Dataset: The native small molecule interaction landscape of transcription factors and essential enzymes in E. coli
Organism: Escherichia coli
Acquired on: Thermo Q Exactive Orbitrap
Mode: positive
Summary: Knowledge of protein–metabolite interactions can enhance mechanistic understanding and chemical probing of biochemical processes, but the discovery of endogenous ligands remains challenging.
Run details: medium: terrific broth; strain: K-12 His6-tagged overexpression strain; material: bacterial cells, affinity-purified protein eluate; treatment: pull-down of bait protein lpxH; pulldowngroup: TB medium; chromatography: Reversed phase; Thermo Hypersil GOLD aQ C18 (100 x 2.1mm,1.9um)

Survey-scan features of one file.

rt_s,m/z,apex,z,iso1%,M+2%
65,866.725,6.2e5,-,-,-
65,910.721,6.0e5,-,-,-
65,316.920,5.8e5,-,-,-
65,526.830,5.4e5,-,-,-
65,405.880,4.2e5,-,-,-
65,193.952,3.9e5,-,-,-
65,356.912,3.7e5,-,-,-
65,299.916,3.5e5,-,-,-
65,470.869,3.3e5,-,-,-
65,793.924,2.9e5,-,-,-
65,822.740,2.8e5,-,-,-
65,233.944,2.8e5,-,-,-
65,511.844,2.6e5,-,-,-
65,1294.555,2.1e5,-,-,-
65,682.796,2.0e5,-,-,-
65,247.071,1.9e5,-,-,-
65,1253.853,1.7e5,-,-,-
65,250.891,1.6e5,-,-,-
65,1494.645,1.6e5,-,-,-
65,315.905,1.6e5,-,-,-
65,554.849,1.5e5,-,-,-
65,157.083,1.4e5,-,-,-
65,744.796,1.3e5,-,-,-
65,232.087,1.1e5,-,-,-
66,128.953,1.9e8,1,1,1
66,234.917,7.8e7,1,2,1
66,274.909,7.3e7,1,3,1
66,340.881,4.1e7,1,4,2
66,380.873,2.5e7,1,4,2
66,402.881,1.1e7,1,5,3
66,486.838,1.0e7,1,5,3
66,424.863,9.6e6,1,5,3
66,552.809,8.5e6,1,7,-
66,208.938,6.6e6,1,2,2
66,486.864,6.6e6,1,8,4
66,464.882,5.2e6,1,6,3
66,570.846,5.2e6,1,8,4
66,124.109,5.1e6,1,8,-
66,252.927,4.8e6,1,3,-
66,508.846,4.7e6,1,7,-
66,548.864,4.6e6,1,8,4
66,380.899,4.4e6,1,5,-
66,632.846,4.2e6,1,9,4
66,526.882,4.1e6,1,8,5
66,636.791,3.9e6,1,8,-
66,654.828,3.9e6,1,9,7
66,658.772,3.7e6,1,10,-
66,592.801,3.5e6,1,7,-
66,676.810,3.3e6,1,10,6
66,614.809,3.2e6,1,10,4
66,716.828,3.1e6,1,9,6
66,302.904,2.8e6,1,4,-
66,698.792,2.7e6,1,10,6
66,358.891,2.2e6,-,-,-
66,408.868,1.9e6,-,-,-
66,720.773,1.9e6,1,11,8
66,782.774,1.8e6,1,13,7
66,610.864,1.7e6,-,-,-
66,764.736,1.6e6,1,10,-
66,968.774,1.6e6,-,-,-
66,906.774,1.5e6,1,13,-
66,804.756,1.5e6,1,14,-
66,212.935,1.5e6,-,-,-
66,342.897,1.5e6,-,-,-
66,1052.757,1.4e6,1,21,-
66,698.764,1.4e6,1,9,-
66,954.683,1.2e6,-,-,-
66,990.756,1.2e6,-,-,-
66,236.933,1.1e6,-,-,-
66,1074.739,1.0e6,1,17,-
66,778.828,1.0e6,1,13,-
66,1158.720,9.3e5,1,22,-
66,742.755,8.7e5,-,-,-
66,1242.703,8.7e5,1,20,-
66,932.701,8.7e5,-,-,-
66,442.900,7.9e5,-,-,-
66,514.832,7.9e5,-,-,-
66,1030.774,6.1e5,-,-,-
66,844.773,5.7e5,-,-,-
66,950.738,5.6e5,-,-,-
66,554.824,5.5e5,-,-,-
66,398.884,5.3e5,-,-,-
66,1264.685,5.1e5,-,-,-
66,1034.719,4.8e5,-,-,-
66,862.809,4.4e5,-,-,-
66,1286.666,4.2e5,-,-,-
66,1228.587,3.9e5,-,-,-
66,422.884,3.8e5,-,-,-
66,386.886,3.6e5,-,-,-
66,1410.666,3.6e5,-,-,-
66,620.797,3.6e5,-,-,-
66,445.872,3.4e5,-,-,-
66,638.833,2.9e5,-,-,-
66,492.851,2.9e5,-,-,-
66,1078.683,2.8e5,-,-,-
66,250.948,2.6e5,-,-,-
66,1432.646,2.6e5,-,-,-
66,616.851,2.4e5,-,-,-
66,1202.682,2.4e5,-,-,-
66,532.869,2.3e5,-,-,-
66,448.886,2.2e5,-,-,-
66,1224.662,2.1e5,-,-,-
66,528.849,2.1e5,-,-,-
66,784.815,2.0e5,-,-,-
66,576.833,1.9e5,-,-,-
66,1184.644,1.7e5,-,-,-
66,1330.628,1.7e5,-,-,-
66,190.953,1.7e5,-,-,-
66,400.902,1.6e5,-,-,-
66,196.940,1.5e5,-,-,-
66,499.018,1.3e5,-,-,-
66,626.964,1.1e5,-,-,-
66,594.869,8.5e4,-,-,-
67,168.946,3.4e7,-,-,-
67,446.845,1.6e7,1,6,2
67,318.899,1.4e7,1,4,2
67,296.917,6.9e6,-,-,-
67,592.827,3.7e6,1,9,5
67,186.109,3.7e6,1,8,-
67,884.792,1.8e6,1,16,-
67,800.810,1.8e6,-,-,-
67,738.810,1.8e6,1,18,7
67,822.791,1.7e6,1,10,5
67,694.846,1.7e6,1,10,-
67,1136.739,1.4e6,1,22,8
67,760.792,1.1e6,1,12,-
67,826.737,1.1e6,-,-,-
67,928.756,9.0e5,1,21,-
67,1012.737,6.0e5,-,-,-
67,1180.702,5.3e5,-,-,-
67,1056.701,5.3e5,-,-,-
67,1304.702,4.9e5,-,-,-
67,1348.666,4.9e5,-,-,-
67,1100.665,4.8e5,-,-,-
67,1114.756,4.4e5,-,-,-
67,1016.655,4.1e5,-,-,-
67,946.792,3.8e5,-,-,-
67,1122.617,3.6e5,-,-,-
67,1188.591,2.9e5,-,-,-
67,1246.646,2.8e5,-,-,-
67,1060.646,2.7e5,-,-,-
67,994.701,2.6e5,-,-,-
67,164.143,2.3e5,-,-,-
67,290.883,2.3e5,-,-,-
67,462.876,2.2e5,-,-,-
67,888.709,2.2e5,-,-,-
67,972.717,2.0e5,-,-,-
67,1038.664,2.0e5,-,-,-
67,722.814,1.8e5,-,-,-
67,598.814,1.7e5,-,-,-
67,660.814,1.7e5,-,-,-
67,1312.592,1.5e5,-,-,-
67,382.889,1.5e5,-,-,-
67,1454.627,1.4e5,-,-,-
67,155.154,1.3e5,-,-,-
67,678.851,9.9e4,-,-,-
67,319.894,9.1e4,-,-,-
68,314.902,5.4e6,-,-,-
68,420.866,2.8e6,1,5,-
68,354.894,2.4e6,-,-,-
68,136.112,2.3e6,1,11,-
68,976.663,7.3e5,-,-,-
68,1096.720,6.6e5,-,-,-
68,669.924,5.2e5,-,-,-
68,1082.627,3.6e5,-,-,-
68,1140.685,3.4e5,-,-,-
68,1118.701,3.2e5,-,-,-
68,1144.627,3.1e5,-,-,-
68,128.992,2.5e5,-,-,-
68,848.718,2.3e5,-,-,-
68,1370.647,2.3e5,-,-,-
68,564.963,2.1e5,-,-,-
68,889.745,2.1e5,-,-,-
68,866.759,2.1e5,-,-,-
68,1206.629,1.8e5,-,-,-
68,844.723,1.5e5,-,-,-
68,1221.721,1.4e5,1,79,-
68,1337.835,1.2e5,-,-,-
68,316.906,1.1e5,-,-,-
70,150.127,1.9e6,1,13,-
70,116.143,1.2e6,1,9,-
70,248.930,3.1e5,-,-,-
70,170.950,2.7e5,-,-,-
70,1388.684,2.2e5,-,-,-
70,510.850,1.9e5,-,-,-
70,1085.887,1.9e5,-,-,-
70,991.759,1.8e5,-,-,-
70,969.777,1.8e5,-,-,-
70,170.177,1.6e5,-,-,-
70,565.976,1.6e5,-,-,-
70,162.127,1.2e5,-,-,-
70,228.901,1.1e5,-,-,-
71,647.942,1.9e5,-,-,-
71,961.889,1.2e5,-,-,-
72,344.019,1.1e5,-,-,-
73,668.822,9.3e4,-,-,-
73,396.816,8.5e4,-,-,-
74,183.185,5.3e5,-,-,-
74,290.852,2.0e5,-,-,-
74,330.845,1.8e5,-,-,-
74,144.138,1.7e5,-,-,-
74,178.158,1.7e5,-,-,-
74,433.020,1.4e5,-,-,-
74,122.096,1.1e5,-,-,-
74,542.982,1.0e5,-,-,-
75,184.888,3.1e5,-,-,-
75,118.089,2.2e5,-,-,-
77,224.881,2.2e5,-,-,-
78,265.361,1.4e5,-,-,-
78,353.207,8.2e4,-,-,-
84,224.086,8.0e4,-,-,-
87,222.086,1.1e5,-,-,-
89,260.063,1.1e5,-,-,-
89,1391.374,7.8e4,-,-,-
90,297.211,2.8e5,1,20,-
90,282.044,1.0e5,-,-,-
91,257.219,8.1e5,1,17,-
91,118.156,2.9e5,-,-,-
91,363.183,1.1e5,-,-,-
92,403.176,1.8e5,-,-,-
94,118.089,2.3e5,-,-,-
95,235.334,1.4e5,-,-,-
96,302.228,8.6e4,-,-,-
99,118.157,2.6e5,-,-,-
99,265.361,1.2e5,-,-,-
100,203.243,8.4e4,-,-,-
104,265.136,1.0e5,-,-,-
104,235.143,8.0e4,-,-,-
120,265.360,1.3e5,-,-,-
122,250.891,1.5e5,-,-,-
122,154.922,7.7e4,-,-,-
123,265.365,1.3e5,-,-,-
126,265.132,1.5e5,-,-,-
127,184.919,1.0e5,-,-,-
129,126.127,1.1e5,-,-,-
131,155.920,1.0e5,-,-,-
131,220.894,7.7e4,-,-,-
131,118.090,7.4e4,-,-,-
132,144.927,5.5e5,-,-,-
136,156.078,1.0e5,-,-,-
137,118.089,1.7e5,-,-,-
137,290.883,1.2e5,-,-,-
137,216.050,9.4e4,-,-,-
145,116.962,1.2e5,-,-,-
147,118.156,1.4e5,-,-,-
150,279.084,9.7e4,-,-,-
151,217.048,1.2e5,-,-,-
151,493.407,7.5e4,-,-,-
155,177.055,2.6e5,-,-,-
156,321.167,3.5e5,-,-,-
158,492.403,1.9e5,-,-,-
158,364.189,7.8e4,-,-,-
164,118.156,1.8e5,-,-,-
165,298.017,9.1e4,-,-,-
170,302.100,4.2e5,-,-,-
170,199.073,9.9e4,-,-,-
170,235.139,7.9e4,-,-,-
172,323.163,1.3e5,-,-,-
178,203.247,3.8e5,-,-,-
178,118.088,2.8e5,-,-,-
178,235.143,2.0e5,-,-,-
178,1391.282,1.8e5,-,-,-
178,258.216,1.4e5,-,-,-
178,304.096,1.3e5,-,-,-
178,1391.374,1.1e5,-,-,-
188,118.089,1.9e5,-,-,-
188,709.150,1.3e5,-,-,-
188,204.251,7.7e4,-,-,-
191,118.087,1.3e5,-,-,-
192,118.157,2.3e5,-,-,-
192,265.363,1.7e5,-,-,-
197,218.082,6.8e5,-,-,-
197,157.988,2.9e5,-,-,-
197,362.194,2.7e5,-,-,-
197,156.990,2.2e5,-,-,-
197,293.172,1.6e5,-,-,-
197,115.964,1.4e5,-,-,-
197,261.073,1.0e5,-,-,-
197,158.986,8.6e4,-,-,-
197,217.048,8.4e4,-,-,-
199,235.332,8.8e4,-,-,-
200,183.185,1.6e5,-,-,-
203,553.129,7.8e4,-,-,-
210,372.285,7.4e4,-,-,-
211,141.102,1.1e5,-,-,-
213,265.130,1.0e5,-,-,-
214,203.242,9.5e4,-,-,-
217,118.157,2.2e5,-,-,-
218,235.334,1.2e5,-,-,-
220,150.127,2.7e5,-,-,-
222,120.138,1.1e5,-,-,-
223,469.147,1.4e5,-,-,-
236,199.216,4.4e5,1,19,-
237,118.156,2.2e5,-,-,-
237,265.361,1.4e5,-,-,-
237,235.332,1.1e5,-,-,-
240,128.953,1.1e6,-,-,-
240,170.177,2.3e5,-,-,-
241,118.088,2.4e5,-,-,-
242,265.136,1.5e5,-,-,-
243,118.158,1.6e5,-,-,-
243,265.366,1.2e5,-,-,-
247,403.176,2.8e5,-,-,-
249,265.133,1.6e5,-,-,-
254,118.156,2.4e5,-,-,-
254,265.362,1.6e5,-,-,-
254,203.242,1.3e5,-,-,-
258,235.139,1.0e5,-,-,-
260,265.129,9.4e4,-,-,-
261,128.953,9.8e5,-,-,-
269,118.157,2.2e5,-,-,-
273,298.215,1.0e5,-,-,-
275,265.365,1.3e5,-,-,-
277,265.134,1.4e5,-,-,-
279,164.143,1.2e5,-,-,-
282,178.158,1.9e5,-,-,-
283,369.313,1.8e5,-,-,-
283,203.243,1.3e5,-,-,-
284,118.088,2.4e5,-,-,-
287,363.183,2.6e5,-,-,-
287,235.334,1.3e5,-,-,-
298,118.157,2.4e5,-,-,-
298,118.089,2.1e5,-,-,-
300,480.298,1.1e5,-,-,-
302,118.156,2.8e5,-,-,-
304,297.212,6.9e5,-,-,-
304,265.130,1.1e5,-,-,-
305,492.403,1.8e5,-,-,-
311,377.178,8.4e4,-,-,-
315,300.264,1.4e5,-,-,-
316,123.091,8.7e4,-,-,-
321,235.336,1.2e5,-,-,-
321,365.147,1.2e5,-,-,-
321,183.149,1.1e5,-,-,-
325,203.248,3.2e5,-,-,-
325,118.087,1.9e5,-,-,-
328,118.157,3.1e5,-,-,-
328,235.333,1.7e5,-,-,-
328,203.242,1.4e5,-,-,-
329,265.136,1.1e5,-,-,-
329,363.147,7.9e4,-,-,-
330,397.137,1.2e5,-,-,-
333,383.329,1.5e5,-,-,-
334,235.139,1.1e5,-,-,-
337,116.143,6.4e6,1,7,-
337,279.264,2.2e5,-,-,-
338,235.142,2.1e5,-,-,-
339,118.088,3.5e5,-,-,-
339,265.133,1.3e5,-,-,-
340,587.365,1.6e5,1,36,-
343,536.234,1.1e5,-,-,-
344,178.158,2.6e5,-,-,-
344,366.149,1.2e5,-,-,-
347,246.068,2.1e5,-,-,-
347,146.153,1.2e5,-,-,-
347,192.174,7.6e4,-,-,-
348,124.109,2.4e5,-,-,-
348,265.365,1.3e5,-,-,-
349,180.096,4.4e5,-,-,-
351,141.107,2.4e5,-,-,-
351,168.945,7.6e4,-,-,-
351,234.917,7.6e4,-,-,-
352,286.061,1.9e5,-,-,-
354,128.953,6.5e5,-,-,-
354,186.110,1.9e5,-,-,-
354,469.147,9.0e4,-,-,-
357,403.176,2.0e5,-,-,-
357,480.298,8.8e4,-,-,-
357,1067.416,8.2e4,-,-,-
358,297.212,6.8e5,-,-,-
358,363.183,2.7e5,-,-,-
358,118.088,2.7e5,-,-,-
361,342.197,8.5e4,-,-,-
363,118.157,3.2e5,-,-,-
367,235.143,1.7e5,-,-,-
368,118.089,2.9e5,-,-,-
371,386.373,1.1e5,-,-,-
372,164.127,2.2e5,-,-,-
376,397.345,2.3e5,-,-,-
381,118.096,1.1e5,-,-,-
383,329.246,8.2e4,-,-,-
385,209.201,1.5e5,-,-,-
387,265.135,1.5e5,-,-,-
390,321.183,1.9e6,-,-,-
390,1067.353,1.5e5,-,-,-
390,397.136,7.8e4,-,-,-
391,155.154,1.2e5,-,-,-
391,203.242,1.0e5,-,-,-
391,293.243,8.4e4,-,-,-
391,118.259,7.8e4,-,-,-
392,297.211,2.6e5,-,-,-
392,265.362,1.5e5,-,-,-
393,367.148,4.9e5,-,-,-
393,235.138,2.0e5,-,-,-
393,192.174,1.1e5,-,-,-
393,218.189,9.1e4,-,-,-
395,361.149,3.1e5,-,-,-
395,363.131,9.7e4,-,-,-
395,180.101,9.1e4,-,-,-
395,453.228,7.6e4,-,-,-
